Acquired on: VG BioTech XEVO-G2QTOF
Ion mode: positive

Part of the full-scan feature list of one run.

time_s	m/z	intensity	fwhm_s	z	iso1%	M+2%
65	258.111	3.3e2	2	-	-	-
65	131.053	3.7e2	1	-	-	-
65	145.049	3.5e2	3	-	-	-
65	196.041	9.7e2	1	-	-	-
65	396.056	6.3e2	2	-	-	-
66	261.035	5.3e2	2	-	-	-
66	212.063	5.0e2	1	-	-	-
66	141.957	4.7e2	3	-	-	-
66	128.953	4.3e2	1	-	-	-
66	162.020	4.1e2	1	-	-	-
66	309.094	4.2e2	1	-	-	-
66	311.126	4.0e2	2	-	-	-
66	157.014	3.7e2	3	-	-	-
67	198.065	3.4e2	1	-	-	-
67	146.063	3.4e2	1	-	-	-
68	169.039	3.5e2	1	-	-	-
68	310.094	3.8e2	1	-	-	-
68	198.058	4.0e2	1	-	-	-
68	311.127	4.5e2	0	-	-	-
69	129.019	3.9e2	1	-	-	-
69	396.061	4.2e2	1	-	-	-
69	235.096	5.8e2	2	-	-	-
69	235.092	6.0e2	5	-	-	-
70	141.017	5.2e2	1	-	-	-
70	147.074	3.5e2	1	-	-	-
70	309.095	5.7e2	3	-	-	-
71	119.026	3.4e2	2	-	-	-
71	162.020	4.8e2	1	-	-	-
71	197.067	4.3e2	1	-	-	-
71	127.038	3.6e2	0	-	-	-
72	113.965	5.3e2	1	-	-	-
72	396.055	3.7e2	1	-	-	-
72	157.015	4.5e2	2	-	-	-
72	95.013	8.9e2	2	-	-	-
72	119.029	4.9e2	1	-	-	-
72	235.095	5.0e2	1	-	-	-
72	233.059	5.8e2	2	-	-	-
73	129.018	6.7e2	3	-	-	-
73	133.031	4.2e2	1	-	-	-
73	113.024	5.4e2	1	-	-	-
73	119.027	4.0e2	1	-	-	-
73	281.047	3.6e2	1	-	-	-
73	162.027	3.7e2	2	-	-	-
73	197.049	4.1e2	1	-	-	-
73	405.012	3.4e2	1	-	-	-
73	177.039	9.7e2	3	-	-	-
73	198.043	3.9e2	3	-	-	-
74	157.014	3.6e2	2	-	-	-
74	113.023	5.6e2	1	-	-	-
74	127.040	3.4e2	2	-	-	-
74	72.081	5.0e2	3	-	-	-
74	85.030	4.3e2	1	-	-	-
75	131.037	5.5e2	1	-	-	-
75	358.101	3.9e2	1	-	-	-
75	233.063	6.0e2	1	-	-	-
76	186.958	3.9e2	1	-	-	-
76	196.044	5.5e2	1	-	-	-
76	158.962	5.8e2	2	-	-	-
76	423.115	5.2e2	1	-	-	-
76	309.096	5.0e2	1	-	-	-
76	158.960	4.5e2	2	-	-	-
76	329.139	5.9e2	1	-	-	-
76	174.076	4.1e2	3	-	-	-
76	147.074	4.0e2	1	-	-	-
76	327.121	3.5e2	2	-	-	-
77	213.062	9.5e2	4	-	-	-
77	214.053	7.1e2	1	-	-	-
77	158.963	4.2e2	1	-	-	-
77	113.964	3.8e2	3	-	-	-
77	423.111	5.0e2	0	-	-	-
77	250.013	4.4e2	1	-	-	-
77	72.081	4.7e2	2	-	-	-
77	281.053	3.8e2	1	-	-	-
78	214.057	6.8e2	3	-	-	-
78	233.063	4.8e2	0	1	24	-
78	147.076	4.0e2	1	-	-	-
78	128.072	3.9e2	1	-	-	-
79	263.089	9.1e2	2	-	-	-
79	175.028	3.6e2	1	-	-	-
79	309.091	4.3e2	1	-	-	-
80	150.061	4.4e2	1	-	-	-
81	146.096	3.8e2	1	-	-	-
81	128.949	4.8e2	1	-	-	-
81	263.086	7.6e2	2	-	-	-
81	309.095	6.0e2	2	-	-	-
81	128.952	5.4e2	1	-	-	-
81	233.062	6.6e2	1	-	-	-
81	169.037	4.0e2	1	-	-	-
81	133.032	7.2e2	3	-	-	-
81	146.092	5.6e2	2	-	-	-
82	150.061	4.2e2	1	-	-	-
82	133.029	3.6e2	1	-	-	-
82	182.030	5.2e2	1	-	-	-
83	263.088	8.4e2	4	1	11	-
83	235.091	3.5e2	1	-	-	-
84	309.088	4.1e2	1	-	-	-
84	113.963	6.8e2	1	-	-	-
84	281.051	3.4e2	1	-	-	-
84	118.033	6.5e2	2	-	-	-
85	158.962	7.9e2	9	-	-	-
85	344.082	6.3e2	2	-	-	-
85	332.137	4.3e2	3	-	-	-
85	128.950	3.8e2	1	-	-	-
85	118.029	3.7e2	1	-	-	-
87	133.032	1.0e3	2	1	17	-
87	263.086	6.3e2	3	-	-	-
87	128.951	5.4e2	0	-	-	-
87	169.036	6.3e2	4	-	-	-
88	310.090	6.6e2	3	-	-	-
88	113.966	3.6e2	1	-	-	-
89	348.072	5.4e2	3	-	-	-
89	348.076	4.5e2	1	-	-	-
89	332.135	4.4e2	2	-	-	-
89	196.047	4.1e2	2	-	-	-
89	263.086	6.5e2	1	-	-	-
91	128.952	3.9e2	2	-	-	-
91	196.045	3.5e2	1	-	-	-
91	310.093	6.1e2	1	-	-	-
91	263.087	4.9e2	1	1	20	-
92	263.089	5.9e2	3	-	-	-
92	196.064	4.7e2	3	-	-	-
92	116.071	3.6e2	2	-	-	-
92	181.045	3.6e2	1	-	-	-
92	135.946	3.8e2	3	-	-	-
92	196.068	3.5e2	1	-	-	-
92	234.061	3.9e2	2	-	-	-
93	180.052	5.9e2	2	-	-	-
93	158.965	5.8e2	1	-	-	-
93	302.134	3.9e2	1	-	-	-
93	169.036	9.2e2	5	-	-	-
93	180.055	3.9e2	1	-	-	-
94	196.063	4.5e2	4	-	-	-
94	158.962	8.7e2	4	-	-	-
94	310.082	6.9e2	1	-	-	-
94	186.957	3.4e2	2	-	-	-
94	291.070	3.7e2	1	-	-	-
94	245.063	5.5e2	4	-	-	-
96	290.081	3.8e2	3	-	-	-
96	180.052	6.1e2	2	-	-	-
96	181.045	5.4e2	4	-	-	-
96	135.945	6.2e2	1	-	-	-
96	144.016	3.7e2	1	-	-	-
96	245.059	5.0e2	5	1	18	-
96	291.065	6.2e2	3	-	-	-
96	144.012	5.3e2	3	-	-	-
96	128.951	4.0e2	4	-	-	-
96	76.022	3.5e2	4	-	-	-
96	130.970	3.4e2	1	-	-	-
97	290.083	7.0e2	1	-	-	-
97	180.050	8.5e2	1	-	-	-
97	163.940	4.2e2	2	-	-	-
97	340.086	3.5e2	1	-	-	-
98	128.951	4.6e2	2	-	-	-
98	281.052	4.3e2	2	1	30	-
99	135.945	5.0e2	2	-	-	-
99	263.088	5.0e2	2	-	-	-
99	196.062	5.7e2	1	-	-	-
99	310.084	4.2e2	2	-	-	-
99	180.055	4.4e2	1	-	-	-
99	263.092	5.3e2	1	-	-	-
99	186.957	4.6e2	3	-	-	-
99	205.953	3.9e2	1	-	-	-
100	263.085	5.4e2	1	-	-	-
101	196.051	1.0e3	1	-	-	-
101	196.067	3.8e2	2	-	-	-
101	116.071	3.7e2	1	-	-	-
101	211.969	4.9e2	1	-	-	-
101	211.962	5.4e2	2	-	-	-
101	263.089	5.7e2	5	-	-	-
101	482.109	5.1e2	3	-	-	-
102	162.026	4.7e2	1	-	-	-
102	326.969	3.4e2	2	-	-	-
102	211.965	8.6e2	3	-	-	-
102	196.063	5.9e2	3	-	-	-
103	164.075	4.7e2	0	-	-	-
103	179.053	4.4e2	1	-	-	-
103	326.965	4.3e2	1	-	-	-
103	263.096	3.5e2	1	-	-	-
104	303.950	4.1e2	3	-	-	-
104	256.962	4.8e2	1	-	-	-
104	165.055	3.8e2	1	-	-	-
104	233.946	3.4e2	1	-	-	-
104	179.049	4.8e2	1	-	-	-
105	205.953	5.6e2	3	-	-	-
105	358.102	4.1e2	1	-	-	-
105	128.951	5.3e2	2	-	-	-
105	281.052	3.5e2	1	-	-	-
105	228.967	9.1e2	3	-	-	-
106	182.082	5.5e2	1	-	-	-
106	285.941	3.4e2	1	-	-	-
106	233.946	4.5e2	3	-	-	-
106	179.047	3.6e2	1	-	-	-
107	179.049	4.1e2	2	-	-	-
107	205.950	5.1e2	1	-	-	-
107	303.949	3.4e2	1	-	-	-
107	263.088	5.5e2	2	-	-	-
107	117.019	3.6e2	1	-	-	-
107	256.961	3.4e2	2	-	-	-
107	326.961	4.6e2	1	-	-	-
107	130.968	4.4e2	1	-	-	-
108	164.073	3.5e2	1	-	-	-
108	308.088	5.3e2	3	-	-	-
108	211.960	7.6e2	1	-	-	-
108	256.963	4.2e2	2	-	-	-
108	205.952	4.1e2	3	-	-	-
108	221.085	3.4e2	1	-	-	-
108	136.076	3.8e2	2	-	-	-
108	211.965	7.6e2	3	-	-	-
108	256.957	3.8e2	1	-	-	-
109	205.948	5.3e2	1	-	-	-
109	326.968	5.2e2	7	-	-	-
109	303.953	5.4e2	2	-	-	-
109	186.957	5.6e2	2	-	-	-
109	196.066	4.8e2	1	-	-	-
109	256.967	4.4e2	1	-	-	-
110	182.080	7.3e2	2	-	-	-
110	263.088	5.5e2	2	-	-	-
110	135.942	3.3e2	1	-	-	-
110	136.076	4.6e2	1	-	-	-
110	128.950	4.4e2	1	-	-	-
111	491.977	4.7e2	1	-	-	-
111	438.047	4.1e2	2	-	-	-
111	333.146	4.1e2	1	-	-	-
112	129.037	9.7e2	3	-	-	-
112	87.027	8.5e2	3	-	-	-
112	396.054	7.0e2	2	-	-	-
112	412.012	4.1e2	2	-	-	-
112	117.037	5.2e2	1	-	-	-
112	438.055	5.7e2	2	-	-	-
112	491.982	3.9e2	1	-	-	-
112	164.075	3.9e2	1	-	-	-
112	797.142	6.1e2	2	1	20	-
112	98.059	4.4e2	2	-	-	-
112	333.139	7.3e2	1	-	-	-
112	129.059	6.6e2	3	-	-	-
112	795.176	5.7e2	1	-	-	-
112	131.053	4.5e2	1	-	-	-
112	539.173	3.5e2	2	-	-	-
112	491.973	7.7e2	1	-	-	-
113	190.070	5.2e2	2	-	-	-
113	664.105	3.3e2	1	-	-	-
113	124.039	4.4e2	2	-	-	-
113	276.003	4.0e2	1	-	-	-
113	173.138	3.9e2	1	-	-	-
113	148.060	5.0e2	1	-	-	-
113	190.074	3.6e2	1	-	-	-
113	491.973	6.9e2	1	-	-	-
113	172.059	4.9e2	2	-	-	-
113	256.128	4.1e2	2	-	-	-
114	619.133	6.1e2	3	-	-	-
114	113.034	4.5e2	3	-	-	-
114	312.132	4.1e2	1	-	-	-
114	619.126	4.4e2	1	-	-	-
114	213.128	4.0e2	1	-	-	-
114	242.158	3.4e2	3	-	-	-
114	333.138	9.1e2	2	-	-	-
114	166.058	8.0e2	2	-	-	-
114	286.092	5.9e2	2	-	-	-
114	277.136	4.2e2	1	-	-	-
114	286.099	3.6e2	1	-	-	-
114	277.144	4.6e2	1	-	-	-
114	113.036	4.4e2	1	-	-	-
115	378.024	5.2e2	2	-	-	-
115	231.086	4.9e2	1	-	-	-
115	227.137	4.6e2	1	-	-	-
115	325.117	3.8e2	1	-	-	-
115	182.985	4.0e2	1	-	-	-
115	328.121	3.6e2	1	-	-	-
115	97.029	7.4e2	2	-	-	-
115	213.124	5.8e2	1	-	-	-
115	85.028	9.0e2	2	-	-	-
115	136.060	6.6e2	1	-	-	-
115	114.058	6.4e2	2	-	-	-
115	152.071	4.7e2	2	-	-	-
115	170.081	6.2e2	1	-	-	-
115	166.055	4.0e2	1	-	-	-
115	314.124	5.6e2	2	-	-	-
115	247.061	3.4e2	1	-	-	-
115	257.001	3.4e2	3	-	-	-
115	119.049	7.1e2	2	-	-	-
115	231.083	6.5e2	1	-	-	-
115	247.130	5.7e2	2	-	-	-
115	425.074	5.1e2	2	-	-	-
115	277.140	4.1e2	1	-	-	-
115	208.980	3.7e2	1	-	-	-
115	109.029	3.6e2	1	-	-	-
116	414.161	5.0e2	1	-	-	-
116	372.120	4.5e2	2	-	-	-
116	307.089	4.0e2	1	-	-	-
116	309.027	4.4e2	1	-	-	-
116	227.141	3.7e2	2	-	-	-
116	116.071	4.6e2	2	-	-	-
116	236.061	3.6e2	1	-	-	-
116	221.097	3.4e2	1	-	-	-
116	308.095	4.6e2	1	-	-	-
116	388.136	4.6e2	1	-	-	-
116	381.047	4.0e2	2	-	-	-
116	256.997	5.5e2	2	-	-	-
116	429.201	4.6e2	1	-	-	-
116	307.101	4.2e2	2	-	-	-
116	269.112	9.0e2	1	-	-	-
116	231.966	3.6e2	1	-	-	-
117	213.123	3.7e2	1	1	14	-
117	154.990	3.7e2	1	-	-	-
117	170.044	5.7e2	4	-	-	-
117	372.111	5.7e2	1	-	-	-
117	165.052	5.5e2	0	-	-	-
117	142.049	5.4e2	1	-	-	-
117	247.127	3.4e2	1	-	-	-
118	286.091	5.9e2	1	-	-	-
118	130.965	5.5e2	1	-	-	-
118	229.157	4.8e2	2	-	-	-
118	213.124	3.5e2	1	-	-	-
119	128.951	4.4e2	3	-	-	-
119	286.088	5.5e2	1	-	-	-
119	141.959	5.7e2	1	-	-	-
119	308.092	4.0e2	1	-	-	-
120	143.035	4.5e2	1	-	-	-
120	373.119	3.6e2	2	-	-	-
120	145.049	3.5e2	0	-	-	-
120	137.063	8.0e2	3	-	-	-
120	467.221	4.0e2	3	-	-	-
120	169.978	3.9e2	3	-	-	-
120	425.029	3.8e2	1	-	-	-
121	374.114	3.9e2	1	-	-	-
121	142.067	5.7e2	2	-	-	-
121	196.065	3.5e2	1	-	-	-
121	114.055	6.4e2	5	-	-	-
121	279.095	3.8e2	1	-	-	-
121	307.099	3.7e2	1	-	-	-
121	211.063	4.1e2	2	-	-	-
121	212.057	4.3e2	2	-	-	-
121	583.166	3.5e2	1	-	-	-
121	160.075	3.5e2	2	-	-	-
122	241.154	7.6e2	2	-	-	-
122	392.116	3.8e2	1	-	-	-
122	114.056	5.9e2	2	-	-	-
123	176.037	4.6e2	3	-	-	-
123	375.115	3.7e2	1	-	-	-
123	128.951	4.8e2	2	-	-	-
123	314.182	3.6e2	1	-	-	-
123	182.985	5.9e2	4	-	-	-
123	141.957	4.5e2	1	-	-	-
124	210.063	4.1e2	1	-	-	-
124	130.050	5.3e2	3	-	-	-
124	169.974	3.9e2	2	-	-	-
124	342.139	4.0e2	1	-	-	-
124	210.077	3.4e2	1	-	-	-
125	195.067	8.4e2	3	-	-	-
125	229.151	5.0e2	1	-	-	-
125	241.159	9.8e2	1	-	-	-
125	195.070	8.6e2	3	-	-	-
125	229.155	7.2e2	4	-	-	-
125	149.063	5.8e2	3	-	-	-
125	124.041	4.4e2	1	-	-	-
125	181.096	3.8e2	2	-	-	-
125	181.089	6.4e2	1	-	-	-
125	169.981	3.6e2	1	-	-	-
125	342.142	8.5e2	3	-	-	-
125	146.058	3.6e2	2	-	-	-
125	182.985	7.0e2	3	-	-	-
125	314.179	4.0e2	2	-	-	-
125	128.951	6.9e2	3	1	8	-
125	141.959	5.8e2	5	-	-	-
125	130.048	4.6e2	2	-	-	-
127	286.092	8.4e2	2	-	-	-
127	178.052	8.1e2	2	-	-	-
127	196.067	3.4e2	2	-	-	-
127	178.049	9.2e2	3	-	-	-
127	114.054	4.8e2	3	-	-	-
127	308.089	3.4e2	2	-	-	-
127	165.059	4.7e2	3	-	-	-
127	203.080	7.5e2	2	-	-	-
127	221.091	3.7e2	3	-	-	-
128	203.082	7.1e2	3	-	-	-
128	253.129	3.7e2	3	-	-	-
128	163.060	3.6e2	1	-	-	-
128	175.086	4.5e2	3	-	-	-
128	127.039	5.7e2	3	-	-	-
128	286.089	5.1e2	1	-	-	-
128	114.056	3.4e2	2	-	-	-
129	120.082	3.9e2	2	-	-	-
129	85.029	4.4e2	2	-	-	-
129	233.981	3.6e2	1	-	-	-
129	141.959	5.6e2	1	-	-	-
129	130.964	4.7e2	1	-	-	-
130	154.990	3.9e2	2	-	-	-
130	171.991	3.6e2	1	-	-	-
130	286.092	9.6e2	1	-	-	-
130	538.127	8.1e2	3	-	-	-
130	145.049	7.1e2	1	-	-	-
130	182.986	6.3e2	3	-	-	-
131	169.978	5.2e2	2	-	-	-
131	210.075	3.8e2	2	-	-	-
131	182.985	6.3e2	3	-	-	-
132	130.967	6.5e2	13	-	-	-
132	196.062	3.6e2	2	-	-	-
132	154.994	3.6e2	2	-	-	-
132	112.076	3.7e2	1	-	-	-
132	293.119	3.5e2	1	-	-	-
